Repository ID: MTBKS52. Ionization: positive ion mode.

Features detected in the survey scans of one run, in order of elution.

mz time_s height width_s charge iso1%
532.490 1065 2.9e1 5 - -
565.540 1065 4.8e1 10 - -
577.544 1065 4.6e1 14 - -
522.503 1065 4.2e1 7 - -
656.606 1065 4.0e1 3 - -
661.636 1065 3.7e1 6 - -
217.104 1065 3.6e1 4 - -
362.933 1065 1.7e1 4 - -
743.716 1065 1.6e1 5 - -
561.513 1066 4.3e1 9 - -
526.530 1066 4.2e1 4 - -
557.490 1066 3.7e1 5 - -
627.559 1066 3.3e1 4 - -
509.481 1066 2.9e1 6 - -
569.477 1066 2.0e1 6 - -
551.521 1066 4.7e1 4 - -
467.423 1066 1.1e1 4 - -
601.539 1067 4.3e1 7 - -
533.474 1067 3.6e1 5 - -
695.612 1067 2.2e1 4 - -
483.470 1067 1.7e1 4 - -
625.657 1068 2.3e1 5 - -
670.639 1068 3.9e1 4 - -
687.644 1069 3.7e1 3 - -
286.896 1069 4.1e1 3 - -
102.032 1069 4.0e1 2 - -
566.712 1070 2.6e1 3 - -
475.733 1070 2.5e1 4 - -
701.586 1070 1.5e1 4 - -
158.006 1070 4.4e1 4 - -
169.980 1071 4.6e1 13 - -
158.002 1071 3.0e1 7 - -
328.895 1072 1.5e1 4 - -
103.513 1072 8.7e0 5 - -
353.840 1073 2.5e1 5 - -
283.913 1073 2.3e1 6 - -
372.832 1073 1.3e1 4 - -
174.959 1073 3.8e1 4 - -
313.820 1073 3.4e1 4 - -
130.004 1073 1.4e1 3 - -
102.091 1073 1.4e1 10 - -
133.930 1074 4.2e1 4 - -
174.954 1074 3.4e1 4 - -
112.960 1074 4.7e1 16 - -
479.715 1074 2.2e1 4 - -
163.989 1074 1.5e1 5 - -
102.512 1074 9.1e0 8 - -
137.979 1075 2.9e1 5 - -
406.779 1075 1.7e1 2 - -
498.696 1075 1.2e1 4 - -
262.865 1075 3.2e1 5 - -
382.783 1075 6.1e0 5 - -
110.519 1076 3.5e1 8 - -
494.818 1077 2.7e1 11 - -
271.889 1077 2.0e1 5 - -
148.967 1077 1.2e1 4 - -
109.022 1077 1.7e1 11 - -
153.008 1078 2.0e1 4 - -
449.804 1078 1.3e1 5 - -
171.995 1078 4.7e1 12 - -
153.978 1078 2.2e1 3 - -
185.917 1078 1.5e1 3 - -
108.963 1078 8.9e0 4 - -
140.964 1079 2.7e1 4 - -
127.457 1079 9.4e0 6 - -
143.047 1079 9.1e0 7 - -
260.876 1079 3.4e1 5 - -
361.809 1079 1.1e1 6 - -
143.967 1080 3.9e1 4 - -
110.521 1080 3.6e1 12 - -
156.968 1080 3.1e1 12 - -
145.928 1080 2.2e1 4 - -
127.967 1080 1.5e1 4 - -
334.792 1080 1.4e1 5 - -
256.893 1080 2.7e1 4 - -
126.961 1080 1.9e1 3 - -
595.666 1081 7.1e0 6 - -
138.996 1081 1.7e1 6 - -
454.784 1081 1.6e1 4 - -
103.957 1081 1.2e1 3 - -
140.960 1082 2.0e1 15 - -
176.972 1082 1.5e1 3 - -
142.564 1082 6.1e0 6 - -
271.892 1083 1.3e1 4 - -
129.951 1083 9.5e0 6 - -
131.926 1083 5.1e0 5 - -
304.891 1083 3.7e1 13 - -
109.023 1083 1.6e1 5 - -
200.420 1083 7.1e0 4 - -
100.966 1083 6.7e0 3 - -
158.006 1084 1.7e1 8 - -
148.472 1084 9.0e0 5 - -
270.889 1084 1.3e1 3 - -
263.871 1085 3.5e1 11 - -
137.981 1085 1.3e1 5 - -
305.900 1085 2.2e1 6 - -
285.900 1085 2.1e1 3 - -
218.870 1085 1.5e1 6 - -
336.875 1085 6.8e0 3 - -
113.011 1085 6.1e0 4 - -
453.788 1086 4.3e1 6 - -
480.708 1086 3.2e1 5 - -
318.799 1086 3.0e1 8 - -
112.019 1086 2.0e1 5 - -
117.939 1086 1.7e1 6 - -
435.724 1086 1.2e1 7 - -
238.378 1086 1.1e1 4 - -
127.456 1086 1.0e1 5 - -
241.887 1086 3.5e1 5 - -
183.991 1086 1.6e1 4 - -
235.879 1086 1.5e1 3 - -
243.888 1086 6.1e0 4 - -
108.961 1086 6.1e0 4 - -
156.009 1087 2.2e1 8 - -
185.927 1087 1.0e1 4 - -
143.960 1087 4.0e1 8 - -
218.877 1087 1.5e1 8 - -
398.767 1087 8.1e0 5 - -
244.873 1088 2.9e1 4 - -
305.906 1088 2.2e1 5 - -
153.004 1088 1.4e1 2 - -
409.786 1088 1.2e1 5 - -
102.095 1088 1.0e1 6 - -
105.959 1088 7.1e0 5 - -
116.970 1088 6.1e0 4 - -
110.524 1088 1.2e1 4 - -
156.967 1089 1.9e1 4 - -
131.971 1089 1.8e1 10 - -
146.978 1089 1.0e1 7 - -
115.966 1089 4.7e1 9 - -
509.719 1089 2.3e1 5 - -
597.645 1089 1.0e1 7 - -
510.702 1090 5.1e0 3 - -
143.963 1091 4.3e1 19 - -
100.012 1091 7.1e0 4 - -
115.969 1091 3.5e1 6 - -
303.886 1091 2.7e1 3 - -
256.887 1091 1.8e1 3 - -
183.994 1091 1.0e1 4 - -
217.859 1091 9.1e0 5 - -
129.952 1091 6.1e0 3 - -
112.017 1092 1.2e1 4 - -
153.943 1092 1.0e1 5 - -
581.656 1092 9.1e0 3 - -
254.861 1092 6.1e0 5 - -
102.946 1092 5.1e0 5 - -
263.871 1092 4.4e1 10 - -
248.874 1092 1.2e1 3 - -
103.962 1092 7.1e0 4 - -
244.874 1093 2.2e1 2 - -
131.974 1094 1.6e1 5 - -
364.789 1094 8.3e0 7 - -
110.522 1094 1.1e1 2 - -
112.020 1095 1.3e1 4 - -
330.787 1095 7.1e0 2 - -
141.872 1095 6.1e0 4 - -
102.092 1095 2.2e1 7 - -
453.790 1095 1.4e1 6 - -
140.957 1095 1.2e1 4 - -
100.939 1095 8.3e0 5 - -
338.839 1095 8.1e0 5 - -
160.982 1095 8.1e0 4 - -
236.935 1095 7.1e0 7 - -
135.949 1096 1.0e1 6 - -
365.803 1096 7.1e0 7 - -
187.972 1096 6.1e0 4 - -
145.940 1096 3.5e1 4 - -
306.901 1096 1.0e1 3 - -
247.942 1096 7.1e0 4 - -
129.968 1096 5.3e0 5 - -
185.985 1097 2.8e1 5 - -
259.895 1097 2.8e1 7 - -
108.961 1097 1.0e1 8 - -
144.978 1097 6.1e0 5 - -
149.959 1097 1.3e1 5 - -
101.964 1098 7.1e0 5 - -
114.966 1098 4.3e1 5 - -
115.971 1098 2.5e1 4 - -
193.927 1098 1.5e1 4 - -
125.972 1099 9.1e0 5 - -
264.876 1099 8.1e0 3 - -
318.785 1100 1.1e1 4 - -
140.995 1100 1.1e1 3 - -
143.049 1100 6.1e0 3 - -
145.938 1100 2.9e1 3 - -
363.792 1100 2.2e1 4 - -
303.895 1100 1.4e1 5 - -
131.936 1100 1.1e1 3 - -
408.792 1101 3.6e1 8 - -
156.967 1101 9.1e0 4 - -
131.977 1101 9.0e0 5 - -
111.969 1102 2.3e1 6 - -
143.140 1102 7.1e0 4 - -
135.946 1103 1.7e1 5 - -
114.970 1103 2.6e1 7 - -
276.902 1103 1.5e1 7 - -
304.899 1103 1.2e1 5 - -
130.015 1103 6.3e0 8 - -
185.988 1104 2.0e1 3 - -
100.934 1104 1.1e1 12 - -
163.936 1105 9.1e0 6 - -
131.932 1105 7.1e0 5 - -
241.886 1106 1.1e1 4 - -
117.937 1106 2.9e1 6 - -
140.965 1106 9.6e0 4 - -
107.959 1107 9.0e0 6 - -
100.512 1107 1.0e1 4 - -
155.005 1108 4.3e1 11 - -
275.892 1108 1.0e1 5 - -
453.773 1108 8.1e0 4 - -
115.982 1108 1.6e1 4 - -
193.929 1108 1.4e1 3 - -
145.936 1109 2.6e1 5 - -
155.973 1109 7.1e0 2 - -
182.987 1110 3.0e1 3 - -
241.882 1110 1.1e1 5 - -
112.959 1110 1.0e1 9 - -
172.000 1110 7.1e0 5 - -
157.973 1111 5.1e0 3 - -
114.076 1111 5.7e0 4 - -
102.017 1111 5.1e0 3 - -
185.989 1112 1.4e1 7 - -
142.964 1113 4.7e1 21 - -
143.961 1113 4.5e1 7 - -
117.938 1113 2.7e1 8 - -
135.951 1114 2.1e1 3 - -
235.870 1114 8.1e0 4 - -
140.952 1114 5.1e0 8 - -
160.982 1116 1.1e1 7 - -
156.977 1116 1.1e1 3 - -
130.969 1116 3.8e1 14 - -
414.741 1116 1.1e1 5 - -
115.965 1117 9.1e0 8 - -
262.865 1117 1.0e1 3 - -
291.856 1117 6.1e0 5 - -
146.940 1118 1.6e1 4 - -
287.893 1118 9.1e0 3 - -
140.959 1118 6.1e0 6 - -
135.947 1119 2.4e1 11 1 12
408.789 1120 1.9e1 3 - -
241.884 1120 1.1e1 4 - -
159.973 1120 2.9e1 5 - -
246.866 1120 2.6e1 2 - -
128.954 1121 2.9e1 5 - -
107.954 1121 1.1e1 14 - -
414.754 1121 1.0e1 2 - -
145.933 1122 2.5e1 5 - -
246.863 1122 2.5e1 6 - -
112.962 1122 8.1e0 5 - -
143.964 1123 3.7e1 11 - -
262.859 1123 8.1e0 4 - -
303.896 1124 7.1e0 5 - -
195.908 1124 5.1e0 4 - -
186.960 1125 2.2e1 4 - -
160.993 1125 1.2e1 3 - -
163.945 1125 9.9e0 3 - -
108.962 1125 6.1e0 3 - -
414.759 1126 8.1e0 3 - -
159.970 1127 2.7e1 5 - -
112.964 1127 5.5e0 4 - -
258.890 1128 2.4e1 5 - -
193.928 1128 9.5e0 5 - -
106.997 1128 6.1e0 5 - -
130.972 1129 2.6e1 5 - -
135.948 1129 2.5e1 5 - -
102.094 1129 1.4e1 8 - -
453.793 1129 1.0e1 4 - -
287.902 1129 9.1e0 5 - -
281.054 1129 6.1e0 2 - -
160.989 1130 1.1e1 6 - -
159.975 1130 1.8e1 6 - -
135.947 1131 3.1e1 11 - -
142.965 1133 3.3e1 3 - -
143.963 1133 3.2e1 11 - -
139.969 1133 2.3e1 7 - -
186.961 1133 2.0e1 4 - -
111.968 1133 8.1e0 7 - -
156.969 1133 6.1e0 4 - -
128.955 1134 2.5e1 6 - -
154.968 1134 9.8e0 4 - -
157.962 1134 7.1e0 4 - -
101.966 1134 6.1e0 12 - -
128.953 1135 2.6e1 4 - -
160.989 1135 1.2e1 4 - -
144.956 1137 1.5e1 4 - -
263.870 1137 1.2e1 5 - -
235.864 1137 6.1e0 3 - -
145.936 1138 3.2e1 9 - -
114.965 1138 1.2e1 4 - -
159.964 1140 1.0e1 4 - -
130.970 1140 2.1e1 6 - -
107.953 1140 1.2e1 6 - -
106.992 1140 7.1e0 5 - -
115.968 1140 6.1e0 4 - -
146.943 1141 1.7e1 13 - -
154.969 1141 6.1e0 6 - -
102.093 1143 1.6e1 10 - -
155.001 1143 2.3e1 6 - -
112.967 1144 6.1e0 6 - -
143.959 1145 3.6e1 2 - -
100.934 1145 1.3e1 20 - -
137.968 1145 6.1e0 3 - -
281.062 1145 6.1e0 5 - -
163.942 1146 1.1e1 4 - -
114.973 1146 6.7e0 4 - -
118.945 1146 4.5e1 6 - -
100.929 1146 7.1e0 7 - -
140.965 1147 6.1e0 6 - -
130.968 1147 1.9e1 4 - -
145.932 1148 3.1e1 14 - -
414.786 1148 5.1e0 2 - -
135.949 1149 2.9e1 13 - -
139.966 1150 1.6e1 5 - -
111.971 1151 7.1e0 6 - -
470.799 1151 5.1e0 5 - -
107.954 1151 1.7e1 9 - -
155.009 1152 1.7e1 6 - -
154.972 1153 6.7e0 3 - -
158.965 1153 4.5e1 11 - -
262.858 1153 9.0e0 4 - -
142.966 1154 2.5e1 12 - -
185.992 1154 1.1e1 5 - -
195.921 1154 6.1e0 7 - -
106.994 1155 8.1e0 6 - -
140.962 1155 6.1e0 5 - -
145.936 1155 3.5e1 7 - -
128.955 1156 2.1e1 6 - -
118.944 1157 3.9e1 10 - -
186.959 1157 1.6e1 9 - -
146.941 1157 1.5e1 6 - -
100.933 1159 8.1e0 4 - -
259.885 1159 8.1e0 3 - -
159.973 1160 1.8e1 7 - -
107.953 1160 1.4e1 6 - -
143.964 1161 2.7e1 7 - -
156.970 1161 7.1e0 4 - -
186.963 1162 1.9e1 3 - -
258.886 1162 1.1e1 4 - -
111.969 1162 6.1e0 4 - -
145.966 1162 1.3e1 8 - -
144.967 1163 7.3e0 4 - -
155.010 1163 1.6e1 4 - -
154.967 1163 8.1e0 3 - -
139.968 1164 2.1e1 3 - -
201.017 1166 6.1e0 4 - -
114.980 1166 6.8e0 5 - -
102.951 1167 6.1e0 4 - -
